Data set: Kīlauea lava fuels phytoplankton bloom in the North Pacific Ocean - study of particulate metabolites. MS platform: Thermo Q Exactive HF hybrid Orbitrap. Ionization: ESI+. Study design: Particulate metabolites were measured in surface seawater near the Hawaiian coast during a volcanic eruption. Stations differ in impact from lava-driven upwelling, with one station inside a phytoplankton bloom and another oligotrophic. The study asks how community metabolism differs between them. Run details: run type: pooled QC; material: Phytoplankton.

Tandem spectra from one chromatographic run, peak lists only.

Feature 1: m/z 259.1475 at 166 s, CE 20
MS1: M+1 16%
{51.066(5);119.949(5);143.927(5);201.048(5);216.002(100);216.951(13);234.872(6);234.961(13);235.913(5)}

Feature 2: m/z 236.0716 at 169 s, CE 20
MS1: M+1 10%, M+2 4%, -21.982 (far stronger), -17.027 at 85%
{50.980(10);51.039(10);63.919(11);92.947(9);111.054(11);113.964(31);114.856(9);154.991(13);211.930(13);212.891(13);212.947(14);221.908(24);221.920(50);229.926(11);230.882(27);230.950(17);236.072(100)}

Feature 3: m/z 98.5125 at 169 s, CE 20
{56.966(100);77.999(2);86.007(2);87.005(29);96.010(4)}

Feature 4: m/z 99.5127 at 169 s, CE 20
{56.966(11);57.046(6);58.066(2);71.050(5);72.938(4);77.999(9);81.071(3);87.005(100);88.005(17);90.948(4);96.010(16);97.010(14)}

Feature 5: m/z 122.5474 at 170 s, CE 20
{82.014(19);94.066(9);95.050(2);97.008(2);100.025(100);118.035(48)}

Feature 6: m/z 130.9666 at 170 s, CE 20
{71.930(7);72.938(4);78.998(13);88.953(8);89.940(17);97.008(100);107.951(17);120.024(28);125.003(3);125.961(19);130.967(8)}

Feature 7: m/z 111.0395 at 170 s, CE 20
{55.055(5);68.983(25);69.071(6);69.984(4);70.066(4);82.014(14);83.050(3);86.993(51);87.005(35);87.994(5);88.005(22);91.055(3);96.010(9);97.010(25);100.025(65);101.026(8);105.004(100);106.004(13)}

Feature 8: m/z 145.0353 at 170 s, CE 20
{62.930(6);84.960(5);103.956(5);121.966(100);122.020(52)}

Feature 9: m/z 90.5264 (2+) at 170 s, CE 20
{56.966(100);58.505(7);67.511(30);70.013(3);72.938(3);76.516(26);79.018(29);85.521(2);87.005(16);88.024(22);96.010(2);113.964(13);131.974(8)}

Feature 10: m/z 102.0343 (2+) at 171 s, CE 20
{55.055(14);56.966(54);57.071(5);58.505(5);59.050(5);60.958(22);60.987(7);67.511(15);70.013(5);74.061(8);76.516(15);78.998(22);79.019(45);83.050(6);85.029(5);88.024(42);97.008(100);120.024(20)}

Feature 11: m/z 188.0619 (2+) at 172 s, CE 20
{55.935(18);57.071(67);105.935(38);123.946(21);128.951(43);146.020(22);146.961(26);153.956(14);163.940(100);163.965(16);165.046(44);174.051(65);181.951(87);219.197(46);231.995(59);250.006(63);255.011(36);273.022(28)}

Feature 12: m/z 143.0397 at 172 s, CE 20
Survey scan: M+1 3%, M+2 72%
{56.943(23);72.938(37);90.948(21);95.050(4);97.008(7);97.065(4);101.950(4);102.014(4);108.959(4);113.964(100);114.964(3);118.968(13);118.992(3);119.988(13);120.024(63);125.060(3);131.974(40);137.998(14)}

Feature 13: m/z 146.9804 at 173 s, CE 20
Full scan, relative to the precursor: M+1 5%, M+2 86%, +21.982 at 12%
{64.928(6);105.954(5);121.966(4);122.019(4);122.970(4);123.965(100);124.015(16);142.025(3);146.980(5)}

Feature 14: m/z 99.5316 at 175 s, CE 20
{56.966(11);57.046(6);58.066(3);71.050(5);72.938(4);77.999(8);81.071(3);87.005(100);88.005(24);90.948(3);96.010(16);97.010(17)}

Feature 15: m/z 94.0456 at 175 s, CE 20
{62.025(3);71.030(100);80.035(34);91.055(3)}

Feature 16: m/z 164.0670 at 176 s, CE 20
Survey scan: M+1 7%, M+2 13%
{82.014(20);89.060(5);98.934(3);100.025(100);105.034(15);107.049(3);118.035(43);119.975(6);121.102(5);121.985(6);123.041(7);123.945(3);135.081(5);139.982(13);139.987(5);139.996(4);145.065(4);164.071(8)}

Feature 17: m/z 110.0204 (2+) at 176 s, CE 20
{67.055(21);68.983(23);75.132(3);77.999(4);79.055(4);81.071(13);82.014(14);86.993(48);87.005(60);96.010(8);100.025(61);105.004(100);113.964(11);118.035(29);123.014(21);128.020(13);131.974(6);146.030(3)}

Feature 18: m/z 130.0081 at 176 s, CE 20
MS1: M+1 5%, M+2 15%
{55.935(5);78.998(15);88.953(9);88.969(2);97.008(100);120.024(29);125.003(3);130.008(6)}

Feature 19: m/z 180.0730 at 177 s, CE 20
{54.017(6);57.071(54);97.992(8);100.025(14);102.948(10);128.951(12);129.026(15);137.964(12);138.031(10);146.962(10);155.933(9);155.975(100)}

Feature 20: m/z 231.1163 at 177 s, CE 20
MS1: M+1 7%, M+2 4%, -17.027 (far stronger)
{80.880(47);160.940(51);170.027(91);172.023(76);198.145(50);202.234(55);214.090(91);224.932(100)}

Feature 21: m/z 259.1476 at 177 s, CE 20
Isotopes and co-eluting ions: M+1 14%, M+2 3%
{111.127(15);174.946(21);186.781(17);216.951(28);221.138(100);234.961(46)}

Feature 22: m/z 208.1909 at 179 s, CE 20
{125.986(13);149.060(22);165.046(23);174.051(15);184.910(36);184.970(100);190.032(45)}

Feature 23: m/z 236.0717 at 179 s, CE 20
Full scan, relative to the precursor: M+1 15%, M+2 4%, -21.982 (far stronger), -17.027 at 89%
{80.948(15);113.964(22);141.081(12);145.961(13);180.977(13);211.930(23);221.086(13);221.918(73);230.237(14);230.950(16);236.072(100)}

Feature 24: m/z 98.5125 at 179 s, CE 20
{56.966(100);77.999(3);87.005(26);96.010(3)}

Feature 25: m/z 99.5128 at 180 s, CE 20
{56.966(11);57.045(5);58.066(3);71.050(6);72.938(4);77.999(8);81.070(3);87.005(100);88.005(17);90.948(3);96.010(14);97.010(13)}

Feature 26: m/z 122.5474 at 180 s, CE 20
{82.014(17);94.066(9);95.050(2);100.025(100);118.035(46)}

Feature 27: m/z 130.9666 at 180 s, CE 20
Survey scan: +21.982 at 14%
{71.930(7);72.938(3);78.998(14);88.953(7);89.940(15);97.008(100);107.951(17);120.024(28);125.003(2);125.961(20);130.967(9)}

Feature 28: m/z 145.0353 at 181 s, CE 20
{62.930(6);84.960(6);103.956(5);121.966(100);122.019(51)}

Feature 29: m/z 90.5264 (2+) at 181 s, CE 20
{56.966(100);58.505(7);67.511(35);70.013(3);76.516(24);79.019(29);85.521(2);87.005(16);88.024(22);96.010(3);113.964(12);131.974(6)}

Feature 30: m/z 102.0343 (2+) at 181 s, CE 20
{55.055(12);56.966(51);57.071(4);59.050(5);59.061(4);60.958(19);60.987(8);67.511(16);70.013(7);74.061(9);76.516(11);78.998(19);79.019(49);83.050(4);88.024(49);97.008(100);97.029(4);120.024(18)}

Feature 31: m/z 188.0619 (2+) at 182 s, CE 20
{55.935(17);57.071(50);105.935(31);123.946(24);128.951(36);137.015(15);146.020(20);146.961(26);162.543(12);163.940(100);165.046(46);174.051(52);181.951(84);220.271(30);231.995(48);250.006(57);255.012(34);273.021(25)}

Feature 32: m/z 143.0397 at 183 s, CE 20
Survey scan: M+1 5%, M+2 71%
{56.943(16);72.938(35);74.953(4);90.948(20);97.008(5);97.065(4);97.969(4);101.950(3);102.013(3);108.959(4);113.964(100);114.968(3);118.968(13);118.991(3);119.988(12);120.024(67);131.974(45);137.998(13)}

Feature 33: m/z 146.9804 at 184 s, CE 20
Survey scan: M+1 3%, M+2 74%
{64.928(6);105.954(5);121.966(5);122.020(3);122.970(3);123.965(100);124.015(17);146.980(4)}

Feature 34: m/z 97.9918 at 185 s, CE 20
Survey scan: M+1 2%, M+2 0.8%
{56.966(100);86.007(2);87.005(2)}

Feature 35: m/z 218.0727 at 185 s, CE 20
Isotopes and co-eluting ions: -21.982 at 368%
{57.071(7);133.995(5);135.168(5);136.182(4);138.032(5);142.996(24);144.000(43);160.023(37);161.027(62);194.974(26);212.984(13);218.073(100)}

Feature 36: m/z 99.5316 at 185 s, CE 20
{56.966(9);57.046(6);71.050(6);72.938(4);77.999(7);81.070(2);87.005(100);88.005(22);90.948(3);96.010(14);97.010(15)}

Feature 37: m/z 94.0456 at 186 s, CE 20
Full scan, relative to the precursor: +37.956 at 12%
{62.025(4);71.030(100);80.035(24);91.055(2)}

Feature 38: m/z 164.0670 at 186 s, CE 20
{57.071(4);57.896(3);82.014(17);84.960(4);89.060(4);95.099(3);100.025(100);105.034(17);116.967(4);118.035(44);121.101(4);121.985(4);123.041(10);135.946(4);139.982(15);141.051(7);145.065(5);164.071(10)}

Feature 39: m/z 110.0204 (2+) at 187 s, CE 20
{64.997(5);67.055(21);68.983(24);78.000(4);79.055(4);81.071(12);82.014(17);86.007(5);86.993(58);87.005(59);96.010(9);100.025(79);105.004(100);113.964(9);118.035(36);123.014(27);128.020(16);131.975(9)}

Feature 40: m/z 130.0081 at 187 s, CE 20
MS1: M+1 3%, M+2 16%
{55.935(5);78.998(14);88.953(9);97.008(100);120.024(31);125.003(3);130.008(6)}

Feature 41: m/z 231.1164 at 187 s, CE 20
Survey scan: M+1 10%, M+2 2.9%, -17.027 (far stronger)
{74.016(50);85.887(47);97.071(44);101.039(48);135.840(40);142.996(60);170.027(50);172.022(53);214.090(66);224.932(100)}

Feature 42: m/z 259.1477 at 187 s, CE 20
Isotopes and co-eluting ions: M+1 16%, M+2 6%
{95.940(21);135.870(21);157.942(21);175.902(20);216.951(41);221.134(100);223.126(22);234.961(51);237.871(19);243.082(21)}

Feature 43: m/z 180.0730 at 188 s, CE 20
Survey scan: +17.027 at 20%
{57.071(60);97.992(10);100.025(15);102.949(11);128.906(10);137.964(9);140.951(13);142.130(9);151.091(14);152.860(10);155.934(14);155.975(100);160.987(10);161.097(10);161.132(14);174.985(13)}

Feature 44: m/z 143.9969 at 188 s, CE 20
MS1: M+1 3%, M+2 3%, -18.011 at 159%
{53.039(5);84.960(32);88.076(6);97.008(11);97.065(4);101.950(6);101.978(4);102.014(4);113.964(6);114.968(4);116.972(8);117.980(5);118.967(4);119.988(15);120.024(100);120.965(5);125.060(3);137.998(17)}

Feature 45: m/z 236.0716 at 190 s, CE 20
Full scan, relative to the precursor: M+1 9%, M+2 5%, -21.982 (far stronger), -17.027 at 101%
{100.129(12);113.964(23);123.899(11);131.975(21);211.931(15);212.892(12);221.919(57);230.882(19);236.072(100)}

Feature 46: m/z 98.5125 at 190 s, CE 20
{56.966(100);77.999(2);87.005(29);96.010(3)}

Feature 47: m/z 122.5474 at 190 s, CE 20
{81.071(2);82.014(17);94.066(9);100.025(100);118.035(44)}

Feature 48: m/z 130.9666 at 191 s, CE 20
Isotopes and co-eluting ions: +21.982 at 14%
{71.930(6);72.938(4);78.998(15);88.953(8);89.940(15);97.008(100);102.014(3);107.951(17);120.024(29);125.003(3);125.961(18);130.967(9)}

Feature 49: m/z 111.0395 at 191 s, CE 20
{55.055(7);64.997(4);68.983(24);69.070(6);69.984(5);82.014(15);86.993(57);87.005(74);87.994(7);88.005(35);93.070(5);96.010(12);97.010(39);100.025(75);101.026(12);105.004(100);106.004(15);106.015(4)}

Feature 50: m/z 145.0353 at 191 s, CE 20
{62.930(6);84.960(4);103.956(5);121.966(100);122.019(50)}

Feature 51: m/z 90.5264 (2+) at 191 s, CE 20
{56.966(100);58.505(7);67.511(32);70.013(4);72.938(2);76.516(23);79.019(31);85.521(3);87.005(16);88.024(26);96.010(3);113.964(11);131.974(6)}

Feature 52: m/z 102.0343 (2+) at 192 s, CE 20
{55.055(14);56.966(62);57.071(5);58.066(6);59.061(5);60.958(22);60.987(6);67.511(19);70.013(6);74.061(10);76.516(16);78.998(18);79.018(62);85.029(5);88.024(53);97.008(100);97.029(5);120.024(16)}

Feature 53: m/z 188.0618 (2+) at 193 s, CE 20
{55.935(15);57.071(76);105.935(32);123.945(24);128.951(38);137.015(22);146.020(30);146.961(32);163.940(100);165.046(74);174.051(82);181.951(89);220.261(22);220.275(15);231.995(79);250.006(79);255.011(50);273.022(29)}

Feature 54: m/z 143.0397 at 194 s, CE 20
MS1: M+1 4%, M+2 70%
{56.943(16);72.938(34);90.948(19);95.050(4);96.053(3);97.008(5);97.969(3);101.950(4);102.014(3);108.959(3);113.964(100);114.964(3);118.968(15);119.988(11);120.024(68);130.967(3);131.974(42);137.998(12)}

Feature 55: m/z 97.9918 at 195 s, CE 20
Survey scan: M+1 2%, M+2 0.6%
{56.966(100);87.005(3)}

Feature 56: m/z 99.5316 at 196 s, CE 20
{56.966(12);57.046(8);57.936(2);58.066(2);71.050(6);72.938(3);77.999(6);81.071(3);87.005(100);88.005(20);90.948(2);96.010(12);97.010(13)}

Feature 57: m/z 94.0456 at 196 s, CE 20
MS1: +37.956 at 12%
{62.025(3);71.030(100);80.035(31);91.055(3)}

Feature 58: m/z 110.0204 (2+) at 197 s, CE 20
{64.997(3);67.055(25);68.983(26);77.999(5);79.055(5);81.071(16);82.014(16);82.066(5);86.993(47);87.005(75);96.010(16);100.025(74);105.004(100);113.964(18);118.035(31);123.014(23);128.020(11);131.974(10)}

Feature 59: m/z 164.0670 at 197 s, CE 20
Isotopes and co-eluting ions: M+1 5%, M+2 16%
{63.997(4);82.014(17);84.961(4);100.025(100);105.034(20);107.086(4);116.967(4);118.035(50);119.976(5);121.101(4);123.040(7);135.081(4);139.982(17);139.987(5);140.973(5);141.051(6);145.065(4);164.071(11)}

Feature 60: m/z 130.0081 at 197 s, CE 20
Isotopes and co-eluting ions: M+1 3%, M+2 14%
{55.935(6);78.998(13);88.953(9);97.008(100);102.014(2);120.024(31);125.003(3);130.008(6)}

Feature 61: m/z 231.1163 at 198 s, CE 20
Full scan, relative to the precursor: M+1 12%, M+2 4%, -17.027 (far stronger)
{63.070(40);75.958(37);76.912(40);110.916(42);138.174(43);146.950(47);170.028(60);172.023(57);187.025(43);212.126(39);214.090(85);224.932(100)}

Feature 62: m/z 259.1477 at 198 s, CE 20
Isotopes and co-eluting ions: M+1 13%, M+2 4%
{74.035(16);80.948(18);216.951(20);221.138(100);234.961(18)}

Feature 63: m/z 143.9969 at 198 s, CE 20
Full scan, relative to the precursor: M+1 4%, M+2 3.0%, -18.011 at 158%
{53.039(4);72.938(5);84.960(29);88.076(5);97.008(7);97.065(4);101.950(8);102.971(3);111.087(3);111.889(3);113.964(4);116.972(8);119.988(15);120.024(100);120.965(4);137.998(19)}

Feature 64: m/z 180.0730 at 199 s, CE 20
{53.068(7);57.071(60);58.988(6);94.008(7);102.948(11);117.126(8);128.951(12);129.026(18);136.144(7);137.964(9);146.962(11);155.933(9);155.975(100);156.975(9);157.057(18);166.062(9);174.985(7)}

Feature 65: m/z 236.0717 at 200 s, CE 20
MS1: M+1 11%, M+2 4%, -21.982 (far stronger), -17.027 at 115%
{87.885(12);113.964(30);131.974(20);143.983(12);155.892(13);211.931(19);212.891(13);221.914(61);221.962(15);230.882(23);230.958(25);236.072(100)}

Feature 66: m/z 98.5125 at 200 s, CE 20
{56.966(100);77.999(2);87.005(24);96.010(3)}

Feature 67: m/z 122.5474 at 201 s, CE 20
{79.055(2);82.014(16);94.066(7);95.050(5);97.008(3);100.025(100);118.035(43)}

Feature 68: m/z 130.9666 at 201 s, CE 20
{71.930(8);72.938(2);78.998(13);88.953(8);89.940(12);97.008(100);107.951(17);120.024(29);125.003(3);125.961(20);130.967(9)}

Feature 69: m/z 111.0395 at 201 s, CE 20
{55.019(5);55.055(5);68.983(23);69.071(7);77.999(7);82.014(15);83.050(5);86.993(50);87.005(100);87.994(7);88.005(52);93.070(5);96.010(16);97.010(44);100.025(69);105.004(97);106.004(15);106.015(7)}

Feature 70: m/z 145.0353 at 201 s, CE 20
{62.930(6);84.960(4);103.956(5);121.966(100);122.019(42)}

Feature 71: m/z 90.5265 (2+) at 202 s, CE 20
{56.966(100);58.505(7);67.511(33);70.013(3);76.516(24);79.019(25);85.521(3);87.005(17);88.024(24);96.010(2);113.964(10);131.974(6)}

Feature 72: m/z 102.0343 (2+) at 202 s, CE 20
{55.055(12);56.966(98);57.071(5);58.505(8);59.050(7);60.958(27);60.987(5);67.511(26);70.013(9);74.061(11);76.516(19);78.998(20);79.019(95);83.050(5);88.024(73);97.008(100);97.029(9);120.024(19)}

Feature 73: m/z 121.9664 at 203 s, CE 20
{62.930(27);79.055(56);93.070(100);94.066(75);97.008(40);105.070(39);121.967(48)}

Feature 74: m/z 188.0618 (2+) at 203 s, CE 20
{55.935(16);57.071(81);105.935(31);123.946(20);128.951(38);137.015(14);146.020(24);146.961(34);163.940(92);165.046(62);174.051(100);181.951(80);216.373(28);216.386(57);231.995(83);250.006(92);255.011(56);273.022(35)}
